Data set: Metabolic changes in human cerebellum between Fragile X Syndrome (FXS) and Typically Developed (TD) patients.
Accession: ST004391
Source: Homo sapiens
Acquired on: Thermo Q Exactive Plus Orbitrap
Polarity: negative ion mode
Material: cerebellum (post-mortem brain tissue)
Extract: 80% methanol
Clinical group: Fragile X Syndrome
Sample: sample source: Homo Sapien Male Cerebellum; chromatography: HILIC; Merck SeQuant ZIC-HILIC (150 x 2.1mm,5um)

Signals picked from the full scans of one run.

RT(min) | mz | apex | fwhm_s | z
5.82 | 138.066 | 7.1e4 | 7 | -
5.82 | 95.024 | 6.8e4 | 9 | -
5.82 | 108.019 | 6.8e4 | 6 | -
5.82 | 225.089 | 6.7e4 | 3 | -
5.82 | 146.071 | 6.7e4 | 6 | -
5.82 | 202.073 | 6.6e4 | 6 | -
5.82 | 210.078 | 6.4e4 | 6 | -
5.82 | 190.073 | 6.3e4 | 6 | -
5.82 | 216.089 | 6.0e4 | 7 | -
5.82 | 213.089 | 5.9e4 | 6 | -
5.82 | 184.062 | 5.8e4 | 7 | -
5.82 | 134.071 | 5.6e4 | 6 | -
5.82 | 97.039 | 5.5e4 | 9 | -
5.82 | 173.046 | 5.4e4 | 6 | -
5.82 | 201.077 | 5.4e4 | 6 | -
5.82 | 200.093 | 5.3e4 | 4 | -
5.82 | 152.046 | 5.3e4 | 6 | -
5.82 | 119.024 | 4.8e4 | 6 | -
5.82 | 108.055 | 4.8e4 | 6 | -
5.82 | 161.082 | 4.7e4 | 6 | -
5.82 | 166.061 | 4.5e4 | 9 | -
5.82 | 135.055 | 4.5e4 | 7 | -
5.82 | 146.035 | 4.4e4 | 6 | -
5.82 | 165.077 | 4.2e4 | 4 | -
5.82 | 164.082 | 4.0e4 | 6 | -
5.82 | 113.034 | 4.0e4 | 6 | -
5.82 | 212.094 | 3.8e4 | 6 | -
5.82 | 110.024 | 3.6e4 | 48 | -
5.82 | 151.050 | 3.2e4 | 6 | -
5.82 | 243.100 | 3.1e4 | 3 | -
5.82 | 228.089 | 3.1e4 | 6 | -
5.82 | 94.029 | 2.9e4 | 47 | -
5.82 | 127.050 | 2.6e4 | 7 | -
5.82 | 229.084 | 2.3e4 | 4 | -
5.82 | 230.105 | 2.3e4 | 6 | -
5.82 | 251.105 | 2.1e4 | 6 | -
5.82 | 266.116 | 2.0e4 | 4 | -
5.82 | 253.084 | 2.0e4 | 4 | -
5.82 | 224.094 | 1.9e4 | 6 | -
5.82 | 242.104 | 1.9e4 | 6 | -
5.82 | 216.869 | 1.8e4 | 9 | -
5.82 | 257.116 | 1.7e4 | 4 | -
5.82 | 278.116 | 1.7e4 | 4 | -
5.82 | 230.068 | 1.7e4 | 4 | -
5.82 | 241.084 | 1.6e4 | 7 | -
5.82 | 232.084 | 1.6e4 | 6 | -
5.84 | 234.838 | 6.2e4 | 198 | -
5.84 | 204.085 | 3.4e4 | 9 | -
5.84 | 340.796 | 3.4e4 | 83 | -
5.87 | 108.933 | 7.6e4 | 288 | -
5.87 | 338.795 | 2.8e4 | 35 | -
5.87 | 136.996 | 2.4e4 | 15 | -
5.87 | 156.066 | 2.1e4 | 19 | -
5.87 | 106.917 | 1.8e4 | 12 | -
5.89 | 129.055 | 9.4e4 | 12 | -
5.89 | 116.932 | 3.4e4 | 6 | -
5.89 | 187.072 | 3.2e4 | 10 | -
5.89 | 144.029 | 3.1e4 | 12 | -
5.89 | 214.072 | 2.1e4 | 6 | -
5.89 | 174.905 | 2.1e4 | 10 | -
5.92 | 131.035 | 8.2e4 | 4 | -
5.92 | 182.854 | 3.1e4 | 73 | -
5.92 | 100.003 | 2.3e4 | 18 | -
5.92 | 201.113 | 2.2e4 | 32 | -
5.92 | 90.026 | 2.0e4 | 13 | -
5.92 | 165.077 | 1.7e4 | 6 | -
5.92 | 133.040 | 1.7e4 | 12 | -
5.92 | 138.030 | 1.7e4 | 6 | -
5.94 | 99.924 | 9.9e4 | 83 | -
5.94 | 116.931 | 3.8e4 | 40 | -
5.94 | 334.798 | 2.8e4 | 28 | -
5.94 | 164.954 | 1.6e4 | 7 | -
5.97 | 138.940 | 2.1e4 | 13 | -
5.97 | 272.019 | 2.1e4 | 61 | -
5.99 | 120.065 | 1.1e5 | 23 | -
5.99 | 97.028 | 3.4e4 | 12 | -
5.99 | 169.086 | 2.3e4 | 15 | -
5.99 | 170.081 | 1.8e4 | 7 | -
6.02 | 245.971 | 2.1e4 | 12 | -
6.02 | 339.796 | 2.0e4 | 44 | -
6.02 | 99.044 | 2.0e4 | 26 | -
6.04 | 146.045 | 1.4e5 | 13 | -
6.04 | 143.070 | 9.8e4 | 146 | -
6.04 | 209.969 | 3.0e4 | 10 | -
6.04 | 116.923 | 3.0e4 | 10 | -
6.04 | 190.848 | 2.7e4 | 57 | -
6.04 | 74.989 | 1.6e4 | 12 | -
6.06 | 189.040 | 7.2e4 | 13 | -
6.06 | 250.037 | 2.4e4 | 34 | -
6.06 | 197.154 | 1.8e4 | 54 | -
6.06 | 218.969 | 1.7e4 | 20 | -
6.09 | 182.864 | 2.5e4 | 23 | -
6.09 | 288.966 | 2.0e4 | 12 | -
6.09 | 109.941 | 1.8e4 | 7 | -
6.11 | 136.996 | 2.6e4 | 34 | -
6.11 | 245.895 | 2.0e4 | 6 | -
6.11 | 182.931 | 1.9e4 | 12 | -
6.11 | 101.034 | 1.9e4 | 10 | -
6.14 | 91.029 | 1.5e5 | 9 | -
6.14 | 136.050 | 1.3e5 | 6 | -
6.14 | 131.035 | 1.0e5 | 6 | -
6.14 | 122.035 | 9.6e4 | 9 | -
6.14 | 121.051 | 7.3e4 | 9 | -
6.14 | 110.035 | 4.8e4 | 6 | -
6.14 | 125.034 | 4.4e4 | 6 | -
6.14 | 201.077 | 3.7e4 | 6 | -
6.14 | 216.089 | 3.5e4 | 7 | -
6.14 | 173.045 | 3.2e4 | 7 | -
6.14 | 113.034 | 3.2e4 | 18 | -
6.14 | 225.089 | 2.9e4 | 4 | -
6.14 | 166.061 | 2.8e4 | 4 | -
6.14 | 123.019 | 2.6e4 | 6 | -
6.14 | 139.050 | 2.5e4 | 6 | -
6.14 | 154.883 | 2.3e4 | 29 | -
6.14 | 164.046 | 2.1e4 | 6 | -
6.14 | 255.100 | 2.0e4 | 4 | -
6.14 | 178.933 | 1.9e4 | 15 | -
6.14 | 96.055 | 1.9e4 | 6 | -
6.14 | 228.089 | 1.9e4 | 4 | -
6.16 | 243.899 | 3.4e4 | 16 | -
6.16 | 116.923 | 3.4e4 | 9 | -
6.16 | 200.173 | 2.2e4 | 16 | -
6.16 | 74.992 | 1.9e4 | 15 | -
6.16 | 174.905 | 1.6e4 | 7 | -
6.19 | 101.060 | 1.5e5 | 162 | -
6.19 | 163.060 | 1.3e5 | 12 | -
6.19 | 188.939 | 2.4e4 | 26 | -
6.19 | 217.853 | 2.3e4 | 19 | -
6.19 | 294.831 | 2.1e4 | 67 | -
6.19 | 114.935 | 1.7e4 | 20 | -
6.21 | 100.984 | 1.5e5 | 28 | -
6.21 | 312.011 | 2.2e4 | 63 | -
6.21 | 126.055 | 1.7e4 | 13 | -
6.23 | 116.923 | 2.8e4 | 13 | -
6.23 | 110.975 | 1.9e4 | 13 | -
6.23 | 116.933 | 1.7e4 | 7 | -
6.26 | 131.035 | 6.8e4 | 6 | -
6.26 | 172.062 | 4.0e4 | 12 | -
6.26 | 213.089 | 2.9e4 | 6 | -
6.26 | 160.051 | 2.6e4 | 6 | -
6.26 | 124.000 | 2.5e4 | 29 | -
6.26 | 186.114 | 2.3e4 | 35 | -
6.26 | 230.841 | 2.2e4 | 61 | -
6.26 | 156.066 | 1.9e4 | 7 | -
6.26 | 96.055 | 1.9e4 | 9 | -
6.26 | 243.062 | 6.7e4 | 13 | -
6.28 | 165.077 | 2.2e4 | 12 | -
6.28 | 150.041 | 1.9e4 | 6 | -
6.31 | 147.027 | 2.7e4 | 51 | -
6.31 | 296.844 | 1.7e4 | 15 | -
6.33 | 116.071 | 6.1e4 | 12 | -
6.33 | 72.008 | 2.9e4 | 181 | -
6.33 | 162.959 | 2.7e4 | 10 | -
6.33 | 133.065 | 2.4e4 | 29 | -
6.33 | 125.034 | 2.3e4 | 13 | -
6.33 | 239.165 | 1.7e4 | 7 | -
6.36 | 94.029 | 2.1e4 | 9 | -
6.36 | 108.055 | 2.1e4 | 12 | -
6.36 | 240.143 | 1.8e4 | 4 | -
6.36 | 164.954 | 1.6e4 | 9 | -
6.38 | 165.005 | 3.3e4 | 16 | -
6.38 | 177.077 | 3.1e4 | 12 | -
6.38 | 202.073 | 2.4e4 | 7 | -
6.38 | 143.034 | 2.2e4 | 38 | -
6.38 | 152.071 | 2.1e4 | 22 | -
6.38 | 153.029 | 2.0e4 | 15 | -
6.38 | 211.133 | 1.6e4 | 6 | -
6.41 | 100.984 | 1.5e5 | 15 | -
6.41 | 131.035 | 1.0e5 | 7 | -
6.41 | 186.078 | 7.2e4 | 13 | -
6.41 | 173.007 | 7.0e4 | 15 | -
6.41 | 133.051 | 6.0e4 | 13 | -
6.41 | 175.062 | 4.6e4 | 13 | -
6.41 | 122.035 | 4.3e4 | 12 | -
6.41 | 108.019 | 4.1e4 | 19 | -
6.41 | 251.951 | 4.0e4 | 10 | 1
6.41 | 149.046 | 3.6e4 | 4 | -
6.41 | 225.089 | 3.0e4 | 3 | -
6.41 | 144.056 | 2.9e4 | 12 | -
6.41 | 190.073 | 2.8e4 | 12 | -
6.41 | 203.093 | 2.3e4 | 13 | -
6.41 | 255.100 | 2.1e4 | 4 | -
6.41 | 200.093 | 2.1e4 | 7 | -
6.41 | 230.104 | 2.0e4 | 4 | -
6.41 | 116.024 | 1.8e4 | 6 | -
6.41 | 183.066 | 1.7e4 | 9 | -
6.41 | 239.105 | 1.7e4 | 4 | -
6.43 | 214.021 | 1.2e5 | 15 | -
6.43 | 236.004 | 6.3e4 | 13 | -
6.43 | 152.022 | 3.6e4 | 13 | -
6.45 | 191.019 | 3.0e4 | 18 | -
6.45 | 290.944 | 2.6e4 | 13 | -
6.45 | 268.962 | 2.4e4 | 6 | -
6.45 | 139.006 | 1.6e4 | 9 | -
6.46 | 248.957 | 2.2e4 | 12 | -
6.48 | 116.923 | 3.2e4 | 13 | -
6.48 | 190.001 | 2.4e4 | 6 | -
6.48 | 109.941 | 2.1e4 | 9 | -
6.48 | 213.000 | 2.1e4 | 10 | -
6.48 | 255.219 | 1.7e4 | 7 | -
6.48 | 213.143 | 1.6e4 | 10 | -
6.50 | 92.928 | 1.2e5 | 99 | -
6.50 | 111.044 | 2.6e4 | 29 | -
6.50 | 174.905 | 2.1e4 | 16 | -
6.50 | 233.992 | 2.0e4 | 12 | -
6.53 | 100.932 | 2.7e4 | 12 | -
6.53 | 138.066 | 2.5e4 | 9 | -
6.53 | 99.044 | 2.2e4 | 9 | -
6.53 | 136.039 | 1.7e4 | 12 | -
6.55 | 143.915 | 1.3e5 | 10 | -
6.55 | 152.995 | 8.2e4 | 13 | -
6.55 | 158.892 | 6.7e4 | 193 | -
6.55 | 168.910 | 1.6e4 | 12 | -
6.58 | 159.893 | 9.7e4 | 443 | -
6.58 | 152.923 | 4.2e4 | 252 | -
6.58 | 178.933 | 2.0e4 | 10 | -
6.58 | 167.070 | 1.9e4 | 12 | -
6.58 | 217.854 | 1.7e4 | 15 | -
6.60 | 168.102 | 2.5e4 | 105 | -
6.60 | 141.055 | 2.4e4 | 20 | -
6.60 | 184.061 | 2.0e4 | 19 | -
6.63 | 90.922 | 1.2e5 | 12 | -
6.63 | 136.918 | 3.8e4 | 41 | -
6.63 | 116.931 | 3.2e4 | 13 | -
6.63 | 94.029 | 2.1e4 | 9 | -
6.63 | 197.154 | 1.9e4 | 13 | -
6.63 | 154.883 | 1.8e4 | 12 | -
6.63 | 111.008 | 1.6e4 | 6 | -
6.65 | 282.085 | 1.3e5 | 13 | 1
6.65 | 116.923 | 3.4e4 | 13 | -
6.65 | 97.028 | 3.2e4 | 13 | -
6.65 | 127.039 | 2.7e4 | 20 | -
6.65 | 193.996 | 2.2e4 | 9 | -
6.65 | 200.173 | 2.0e4 | 32 | -
6.65 | 126.055 | 1.7e4 | 23 | -
6.67 | 74.992 | 3.2e4 | 18 | -
6.67 | 188.939 | 2.0e4 | 37 | -
6.67 | 270.834 | 1.9e4 | 6 | -
6.67 | 226.844 | 1.9e4 | 16 | -
6.70 | 120.065 | 1.1e5 | 35 | -
6.70 | 125.060 | 1.9e4 | 18 | -
6.70 | 170.081 | 1.9e4 | 15 | -
6.72 | 129.055 | 1.3e5 | 53 | -
6.72 | 254.015 | 7.5e4 | 62 | -
6.72 | 328.016 | 4.4e4 | 241 | -
6.72 | 194.876 | 3.4e4 | 127 | -
6.72 | 182.931 | 2.5e4 | 26 | -
6.72 | 111.044 | 2.3e4 | 25 | -
6.72 | 143.034 | 2.3e4 | 16 | -
6.72 | 99.007 | 2.3e4 | 19 | -
6.72 | 101.034 | 2.2e4 | 10 | -
6.72 | 151.075 | 1.9e4 | 9 | -
6.72 | 100.003 | 1.9e4 | 50 | -
6.72 | 213.143 | 1.8e4 | 13 | -
6.75 | 143.915 | 1.5e5 | 12 | -
6.75 | 186.078 | 5.5e4 | 9 | -
6.75 | 118.040 | 4.6e4 | 6 | -
6.75 | 116.932 | 3.4e4 | 15 | -
6.75 | 100.932 | 2.9e4 | 10 | -
6.75 | 201.113 | 2.0e4 | 26 | -
6.75 | 281.213 | 2.0e4 | 30 | -
6.77 | 123.044 | 1.1e5 | 301 | -
6.77 | 130.040 | 7.1e4 | 6 | -
6.77 | 147.067 | 5.9e4 | 7 | -
6.77 | 107.043 | 5.4e4 | 6 | -
6.77 | 122.035 | 5.2e4 | 7 | -
6.77 | 196.903 | 4.1e4 | 60 | -
6.77 | 110.035 | 3.9e4 | 6 | -
6.77 | 97.039 | 3.6e4 | 26 | -
6.77 | 146.071 | 3.5e4 | 6 | -
6.77 | 113.034 | 2.7e4 | 54 | -
6.77 | 119.024 | 2.3e4 | 7 | -
6.77 | 190.073 | 2.2e4 | 6 | -
6.77 | 201.077 | 2.1e4 | 6 | -
6.80 | 93.000 | 2.9e4 | 28 | -
6.80 | 82.953 | 2.5e4 | 7 | -
6.80 | 231.976 | 2.2e4 | 10 | -
6.80 | 174.905 | 2.0e4 | 13 | -
6.80 | 186.114 | 1.9e4 | 10 | -
6.80 | 186.157 | 1.7e4 | 13 | -
6.82 | 179.055 | 3.6e4 | 12 | -
6.82 | 106.917 | 3.0e4 | 26 | -
6.84 | 250.986 | 7.4e4 | 11 | -
6.84 | 105.018 | 4.4e4 | 13 | -
6.84 | 253.997 | 3.2e4 | 10 | -
6.84 | 242.041 | 2.8e4 | 11 | -
6.84 | 297.987 | 2.5e4 | 10 | -
6.84 | 319.969 | 1.8e4 | 12 | -
6.84 | 139.006 | 1.7e4 | 12 | -
6.84 | 82.960 | 1.6e4 | 15 | -
6.87 | 202.048 | 9.6e4 | 12 | -
6.87 | 219.991 | 3.1e4 | 29 | -
6.87 | 220.101 | 2.5e4 | 4 | -
6.87 | 258.015 | 2.2e4 | 10 | -
6.87 | 297.977 | 2.2e4 | 9 | -
6.87 | 99.044 | 2.1e4 | 26 | -
6.87 | 218.969 | 2.0e4 | 6 | -
6.87 | 363.949 | 1.7e4 | 4 | -
6.87 | 391.155 | 2.2e4 | 12 | 1
6.89 | 218.022 | 3.0e4 | 9 | -
6.89 | 182.854 | 2.6e4 | 86 | -
6.89 | 137.891 | 2.1e4 | 29 | -
6.90 | 272.883 | 2.8e4 | 28 | -
6.92 | 100.984 | 1.6e5 | 44 | -
6.92 | 91.029 | 1.2e5 | 6 | -
6.92 | 131.035 | 1.0e5 | 7 | -
6.92 | 122.035 | 1.0e5 | 6 | -
6.92 | 148.051 | 9.9e4 | 6 | -
6.92 | 136.051 | 9.8e4 | 6 | -
6.92 | 120.056 | 9.7e4 | 6 | -
6.92 | 157.051 | 8.9e4 | 7 | -
6.92 | 163.062 | 8.9e4 | 6 | -
6.92 | 133.051 | 7.8e4 | 4 | -
6.92 | 175.062 | 5.7e4 | 6 | -
6.92 | 189.077 | 5.2e4 | 6 | -
6.92 | 110.035 | 5.1e4 | 6 | -
6.92 | 111.055 | 4.8e4 | 6 | -
6.92 | 173.046 | 4.3e4 | 6 | -
6.92 | 149.045 | 3.3e4 | 7 | -
6.92 | 228.089 | 3.1e4 | 4 | -
6.92 | 184.061 | 3.0e4 | 9 | -
6.92 | 94.029 | 2.9e4 | 18 | -
6.92 | 123.019 | 2.6e4 | 7 | -
6.92 | 225.089 | 2.1e4 | 6 | -
6.92 | 186.114 | 2.1e4 | 10 | -
6.92 | 230.105 | 1.9e4 | 4 | -
6.92 | 184.967 | 1.8e4 | 18 | -
6.92 | 239.105 | 1.8e4 | 6 | -
6.94 | 109.941 | 2.1e4 | 22 | -
6.94 | 217.854 | 2.1e4 | 12 | -
6.94 | 156.066 | 1.8e4 | 7 | -
6.97 | 92.928 | 1.4e5 | 19 | -
6.97 | 116.923 | 3.5e4 | 12 | -
6.97 | 283.069 | 3.4e4 | 10 | -
6.97 | 151.039 | 2.2e4 | 31 | -
6.97 | 191.107 | 1.9e4 | 13 | -
6.97 | 111.008 | 1.9e4 | 19 | -
6.99 | 90.922 | 1.2e5 | 18 | -
6.99 | 150.001 | 2.3e4 | 22 | -
6.99 | 174.905 | 1.6e4 | 9 | -
7.02 | 138.909 | 7.0e4 | 162 | -
7.02 | 122.966 | 4.4e4 | 127 | -
7.02 | 207.138 | 2.4e4 | 35 | -
7.02 | 168.102 | 2.3e4 | 23 | -
7.02 | 93.016 | 2.2e4 | 50 | -
7.02 | 154.883 | 2.1e4 | 40 | -
7.02 | 141.055 | 1.8e4 | 18 | -
7.02 | 184.134 | 1.6e4 | 9 | -
7.04 | 122.035 | 9.1e4 | 6 | -
7.04 | 121.051 | 8.7e4 | 6 | -
7.04 | 175.062 | 7.3e4 | 6 | -
7.04 | 107.043 | 7.2e4 | 6 | -
7.04 | 116.932 | 3.7e4 | 9 | -
7.04 | 173.046 | 3.0e4 | 10 | -
7.04 | 125.035 | 3.0e4 | 10 | -
7.04 | 147.027 | 3.0e4 | 34 | -
7.04 | 201.077 | 2.4e4 | 6 | -
7.04 | 225.089 | 2.2e4 | 9 | -
7.04 | 230.104 | 2.1e4 | 4 | -
7.04 | 168.910 | 2.0e4 | 44 | -
7.04 | 200.173 | 1.9e4 | 13 | -
7.04 | 230.851 | 1.6e4 | 38 | -
7.09 | 190.848 | 2.8e4 | 32 | -
7.11 | 92.928 | 1.4e5 | 9 | -
7.11 | 143.915 | 1.3e5 | 18 | -
7.11 | 116.923 | 3.4e4 | 18 | -
7.11 | 244.875 | 2.4e4 | 38 | -
7.11 | 178.933 | 2.0e4 | 26 | -
7.11 | 100.003 | 1.9e4 | 20 | -
7.11 | 139.006 | 1.8e4 | 12 | -
7.11 | 217.854 | 1.6e4 | 6 | -
7.14 | 118.926 | 1.4e5 | 16 | -
7.14 | 115.039 | 1.3e5 | 190 | -
7.14 | 136.032 | 4.3e4 | 10 | -
7.14 | 182.864 | 3.1e4 | 60 | -
7.14 | 229.072 | 2.0e4 | 9 | -
7.14 | 184.061 | 1.7e4 | 7 | -
7.14 | 136.039 | 1.6e4 | 12 | -
7.16 | 170.081 | 1.9e4 | 22 | -
7.19 | 156.920 | 5.3e4 | 135 | -
7.19 | 222.098 | 2.9e4 | 10 | -
7.19 | 278.981 | 1.8e4 | 41 | -
7.19 | 183.861 | 1.7e4 | 6 | -
7.21 | 143.070 | 1.2e5 | 47 | -
7.21 | 228.932 | 2.9e4 | 35 | -
7.21 | 99.044 | 2.3e4 | 38 | -
7.21 | 110.975 | 2.3e4 | 47 | -
7.21 | 166.022 | 2.3e4 | 12 | -
7.21 | 124.000 | 2.1e4 | 29 | -
7.21 | 234.955 | 1.8e4 | 9 | -
7.24 | 92.928 | 1.4e5 | 12 | -
7.24 | 383.115 | 4.4e4 | 9 | 1
7.24 | 202.890 | 2.5e4 | 32 | -
7.24 | 144.066 | 1.9e4 | 18 | -
7.24 | 220.007 | 1.9e4 | 9 | -
7.24 | 171.077 | 1.7e4 | 6 | -
7.24 | 187.905 | 1.6e4 | 15 | -
7.26 | 143.915 | 1.5e5 | 23 | -
7.26 | 167.020 | 1.2e5 | 10 | -
7.26 | 90.922 | 1.2e5 | 7 | -
